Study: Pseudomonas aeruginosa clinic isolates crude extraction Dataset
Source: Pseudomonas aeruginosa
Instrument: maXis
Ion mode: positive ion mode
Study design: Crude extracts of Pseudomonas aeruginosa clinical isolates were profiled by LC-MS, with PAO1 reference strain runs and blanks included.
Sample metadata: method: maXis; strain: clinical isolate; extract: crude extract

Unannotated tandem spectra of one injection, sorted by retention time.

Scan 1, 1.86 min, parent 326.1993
54.017 = 88
62.937 = 82
97.061 = 90
98.058 = 141
110.067 = 91
116.068 = 495
117.070 = 92
126.052 = 146
127.051 = 127
140.911 = 91
183.144 = 100
184.003 = 82
192.109 = 82
200.945 = 103
205.096 = 87
213.118 = 999
214.119 = 311
223.031 = 86
244.117 = 88
270.040 = 83
271.863 = 83
314.100 = 84

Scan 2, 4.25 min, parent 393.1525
116.068 = 452
136.070 = 288
149.019 = 259
193.117 = 261
229.145 = 296
230.155 = 436
241.924 = 197
277.139 = 234
286.121 = 202
321.055 = 191
321.204 = 207
322.126 = 253
325.238 = 234
338.866 = 232
355.886 = 256
356.882 = 197
377.890 = 272
380.160 = 205
381.173 = 194
386.774 = 197
391.283 = 234
393.150 = 999

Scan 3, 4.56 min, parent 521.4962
163.105 = 171
273.091 = 169
318.980 = 169
361.039 = 186
406.664 = 305
420.160 = 164
427.843 = 171
428.975 = 179
432.848 = 161
433.183 = 174
433.462 = 176
438.831 = 278
442.468 = 285
443.653 = 186
451.480 = 379
464.707 = 265
478.694 = 174
498.478 = 265
506.535 = 179
507.484 = 218
515.207 = 164
519.342 = 999

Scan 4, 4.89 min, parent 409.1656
96.079 = 186
183.065 = 454
201.077 = 206
217.159 = 217
219.090 = 219
263.878 = 283
282.118 = 186
316.843 = 352
321.200 = 560
322.207 = 265
326.746 = 178
334.851 = 240
339.211 = 999
340.214 = 219
343.056 = 212
343.690 = 194
350.864 = 280
352.862 = 420
357.183 = 196
357.221 = 255
370.871 = 313
409.164 = 645

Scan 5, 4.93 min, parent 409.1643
182.995 = 191
212.085 = 255
237.089 = 225
243.871 = 194
261.869 = 191
267.093 = 269
284.868 = 183
307.034 = 230
314.829 = 358
315.120 = 180
321.200 = 777
332.855 = 241
334.858 = 280
339.211 = 999
340.216 = 383
341.221 = 311
351.362 = 191
352.863 = 316
357.223 = 575
359.235 = 241
368.872 = 394
409.164 = 682

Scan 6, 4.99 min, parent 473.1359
157.092 = 52
266.970 = 77
284.167 = 55
290.897 = 78
309.121 = 88
309.881 = 53
333.130 = 56
363.314 = 60
371.235 = 51
386.285 = 55
388.176 = 50
394.894 = 53
409.162 = 349
410.169 = 166
414.831 = 69
417.071 = 161
421.277 = 52
427.162 = 64
429.258 = 49
444.286 = 54
450.222 = 57
473.134 = 999

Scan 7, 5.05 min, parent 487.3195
97.885 = 40
121.835 = 40
241.204 = 40
244.163 = 999
245.164 = 213
260.008 = 40
260.157 = 59
261.166 = 39
283.890 = 40
284.901 = 43
312.365 = 39
340.068 = 44
366.011 = 40
368.871 = 44
369.876 = 45
376.798 = 40
386.121 = 40
392.821 = 93
393.821 = 62
410.830 = 121
428.841 = 127
446.864 = 89

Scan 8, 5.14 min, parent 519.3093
115.949 = 80
124.153 = 91
135.123 = 86
150.969 = 82
157.050 = 87
235.111 = 92
244.275 = 94
256.154 = 94
258.148 = 154
258.175 = 117
260.158 = 999
261.157 = 144
270.108 = 84
303.364 = 95
308.157 = 83
322.093 = 84
339.987 = 91
351.011 = 84
425.148 = 86
433.486 = 92
440.847 = 83
467.120 = 94

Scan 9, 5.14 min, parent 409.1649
130.866 = 160
160.892 = 142
230.921 = 151
256.876 = 149
294.870 = 199
308.038 = 145
312.868 = 149
316.840 = 188
321.205 = 348
322.212 = 193
323.218 = 153
323.966 = 188
327.016 = 147
334.853 = 169
339.210 = 639
340.216 = 177
351.880 = 151
352.854 = 173
357.218 = 296
364.122 = 177
368.877 = 164
409.165 = 999

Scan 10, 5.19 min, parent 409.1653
116.076 = 84
164.926 = 87
223.917 = 80
233.107 = 77
233.923 = 139
275.846 = 81
277.011 = 80
316.840 = 147
321.202 = 306
332.300 = 83
332.854 = 115
334.851 = 150
338.884 = 78
339.212 = 425
341.225 = 98
348.853 = 85
350.864 = 77
352.866 = 136
358.244 = 75
370.877 = 214
388.039 = 78
409.165 = 999

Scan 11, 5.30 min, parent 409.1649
130.053 = 174
143.006 = 131
171.015 = 133
210.071 = 164
211.082 = 129
223.934 = 133
231.115 = 141
269.028 = 129
284.878 = 139
292.894 = 174
316.844 = 244
321.201 = 497
322.214 = 164
334.853 = 299
339.212 = 672
340.219 = 250
352.868 = 145
357.223 = 224
370.880 = 186
371.876 = 137
381.352 = 137
409.165 = 999

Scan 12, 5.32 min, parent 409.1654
100.064 = 78
129.021 = 78
196.908 = 74
208.073 = 90
213.099 = 73
214.984 = 70
269.024 = 67
271.034 = 79
310.909 = 110
316.839 = 99
317.040 = 72
321.201 = 338
331.832 = 82
334.858 = 176
339.211 = 507
340.214 = 107
346.843 = 81
352.862 = 192
357.224 = 81
368.878 = 209
370.874 = 191
409.166 = 999

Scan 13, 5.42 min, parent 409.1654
175.913 = 71
212.960 = 56
216.067 = 63
223.923 = 58
224.898 = 65
286.923 = 59
300.861 = 67
314.843 = 94
316.113 = 56
316.848 = 76
321.200 = 284
334.848 = 78
335.867 = 56
339.214 = 326
340.213 = 65
352.861 = 56
353.861 = 98
357.220 = 170
370.870 = 85
394.724 = 56
405.686 = 63
409.164 = 999

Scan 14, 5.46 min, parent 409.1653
84.041 = 43
211.264 = 53
228.029 = 39
274.894 = 54
298.877 = 41
312.027 = 41
316.039 = 68
316.842 = 55
321.201 = 219
322.198 = 39
332.860 = 44
334.860 = 79
335.870 = 43
339.213 = 194
350.866 = 54
352.863 = 74
357.285 = 41
359.230 = 57
368.879 = 42
370.872 = 64
388.877 = 53
409.167 = 999

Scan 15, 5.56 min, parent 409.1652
97.897 = 33
201.082 = 35
204.915 = 33
223.920 = 35
229.042 = 32
232.928 = 37
251.017 = 36
259.941 = 40
274.891 = 72
282.854 = 39
321.207 = 155
329.878 = 38
334.848 = 35
334.874 = 37
335.855 = 33
339.078 = 33
339.210 = 97
340.220 = 53
348.831 = 33
357.219 = 53
370.873 = 53
409.163 = 999

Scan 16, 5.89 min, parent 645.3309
184.065 = 66
252.908 = 66
270.177 = 70
292.893 = 95
315.094 = 185
353.221 = 199
354.227 = 100
356.661 = 80
360.356 = 68
372.870 = 67
378.831 = 67
404.469 = 69
473.114 = 67
475.208 = 240
476.182 = 68
477.209 = 95
498.505 = 68
499.274 = 230
500.275 = 75
514.124 = 74
562.381 = 78
645.332 = 999

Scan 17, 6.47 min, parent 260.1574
146.055 = 91
147.063 = 160
152.950 = 47
172.065 = 61
174.046 = 56
175.058 = 999
176.063 = 71
177.067 = 48
186.050 = 152
188.066 = 200
198.920 = 104
200.922 = 115
202.079 = 96
215.930 = 48
216.923 = 91
218.935 = 90
234.938 = 84
237.940 = 43
252.942 = 51
254.952 = 75
258.138 = 57
260.157 = 904

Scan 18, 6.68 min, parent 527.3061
153.122 = 28
160.857 = 21
169.042 = 72
187.052 = 59
192.142 = 20
211.124 = 417
212.128 = 84
229.146 = 36
267.320 = 22
291.129 = 20
310.038 = 20
324.027 = 23
357.179 = 491
358.182 = 116
359.180 = 26
381.251 = 399
382.253 = 164
383.248 = 27
423.264 = 23
427.839 = 22
448.880 = 21
527.305 = 999

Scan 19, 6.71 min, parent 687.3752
123.970 = 54
129.050 = 43
169.046 = 52
211.123 = 73
312.013 = 47
315.099 = 158
357.172 = 64
359.016 = 43
363.701 = 43
374.924 = 43
391.089 = 48
391.154 = 48
395.266 = 170
503.233 = 175
504.243 = 105
541.325 = 65
544.340 = 44
567.203 = 49
605.238 = 47
608.757 = 44
683.419 = 90
687.376 = 999

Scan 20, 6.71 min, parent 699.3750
117.053 = 42
129.050 = 42
156.876 = 43
238.137 = 41
249.183 = 40
292.114 = 39
314.922 = 39
315.095 = 102
316.099 = 79
407.266 = 242
408.262 = 73
420.314 = 41
438.673 = 40
443.159 = 49
503.235 = 132
530.246 = 42
546.179 = 60
549.270 = 101
553.318 = 156
618.087 = 43
688.520 = 42
699.376 = 999

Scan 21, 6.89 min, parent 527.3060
128.118 = 65
132.959 = 59
148.808 = 56
169.046 = 118
190.813 = 65
210.993 = 55
211.084 = 74
211.123 = 317
227.086 = 55
242.148 = 59
357.179 = 478
358.181 = 119
359.184 = 60
376.462 = 56
381.251 = 792
382.254 = 158
399.238 = 64
404.705 = 55
409.171 = 57
463.800 = 60
483.454 = 60
527.306 = 999

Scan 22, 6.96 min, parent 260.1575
146.055 = 67
147.065 = 66
162.051 = 41
166.136 = 32
168.790 = 32
175.058 = 999
176.061 = 136
186.049 = 156
188.065 = 123
189.069 = 43
198.911 = 53
200.059 = 32
200.921 = 93
202.084 = 34
214.159 = 35
216.924 = 60
217.922 = 51
218.929 = 90
234.942 = 47
236.938 = 80
258.136 = 34
260.158 = 664

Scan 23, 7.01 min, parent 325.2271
86.103 = 623
119.080 = 504
134.145 = 495
136.143 = 487
141.973 = 649
146.053 = 427
159.064 = 999
172.072 = 461
175.062 = 435
176.920 = 435
184.069 = 444
185.077 = 794
186.219 = 538
198.082 = 683
199.090 = 478
251.913 = 598
267.158 = 572
276.904 = 538
295.797 = 546
303.170 = 427
304.187 = 444
318.206 = 504

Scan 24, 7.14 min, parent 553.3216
169.042 = 363
211.125 = 355
226.122 = 130
238.017 = 191
270.174 = 217
274.882 = 130
317.189 = 128
351.082 = 123
357.180 = 582
358.185 = 280
362.159 = 130
407.263 = 634
408.274 = 147
410.661 = 142
430.996 = 142
433.055 = 147
466.810 = 132
477.281 = 145
490.138 = 125
493.777 = 162
551.348 = 204
553.321 = 999

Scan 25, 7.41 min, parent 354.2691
84.005 = 17
115.049 = 18
149.092 = 18
159.064 = 83
172.070 = 169
173.075 = 43
185.078 = 18
186.085 = 51
214.120 = 32
215.115 = 16
226.119 = 17
230.148 = 18
245.090 = 16
260.914 = 19
275.962 = 17
296.866 = 19
298.032 = 19
335.061 = 20
349.236 = 19
352.156 = 17
352.259 = 55
354.270 = 999

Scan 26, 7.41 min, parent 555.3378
187.053 = 68
190.124 = 51
211.078 = 97
211.124 = 223
239.152 = 44
260.156 = 63
315.120 = 45
357.067 = 53
357.180 = 264
358.179 = 44
378.011 = 48
385.209 = 124
409.280 = 252
410.280 = 95
411.196 = 88
411.294 = 63
412.200 = 106
413.209 = 142
429.238 = 46
538.339 = 60
553.347 = 55
555.338 = 999

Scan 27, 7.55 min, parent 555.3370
122.942 = 137
135.114 = 120
211.079 = 186
211.124 = 299
212.095 = 113
219.169 = 120
220.936 = 128
223.748 = 133
269.103 = 120
272.191 = 190
291.031 = 103
313.125 = 124
328.129 = 133
337.088 = 109
342.806 = 113
357.179 = 169
361.932 = 109
409.280 = 306
410.289 = 225
417.258 = 113
553.342 = 126
555.338 = 999

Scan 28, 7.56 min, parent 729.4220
200.159 = 52
315.095 = 69
341.397 = 57
352.922 = 49
385.137 = 80
436.335 = 47
437.312 = 60
467.692 = 56
497.932 = 49
505.121 = 54
528.722 = 48
531.263 = 94
535.006 = 47
583.370 = 74
584.366 = 64
613.857 = 49
614.705 = 49
618.775 = 48
645.069 = 66
663.829 = 60
673.427 = 49
729.420 = 999

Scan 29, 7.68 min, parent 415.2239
112.987 = 102
123.123 = 78
133.864 = 71
137.014 = 120
149.007 = 164
269.912 = 73
284.207 = 64
284.860 = 69
295.185 = 940
296.191 = 106
297.201 = 81
299.185 = 73
311.185 = 67
313.023 = 61
313.157 = 70
313.195 = 820
314.200 = 251
331.207 = 999
332.208 = 119
349.221 = 90
372.900 = 67
413.314 = 95

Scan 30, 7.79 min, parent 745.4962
295.186 = 51
296.194 = 24
313.197 = 80
331.205 = 92
369.223 = 154
370.224 = 47
387.231 = 178
388.237 = 41
405.242 = 55
413.259 = 41
415.226 = 999
416.229 = 194
417.229 = 64
433.236 = 146
434.243 = 45
461.267 = 29
534.356 = 24
607.443 = 62
625.458 = 125
626.457 = 50
699.496 = 49
700.491 = 25
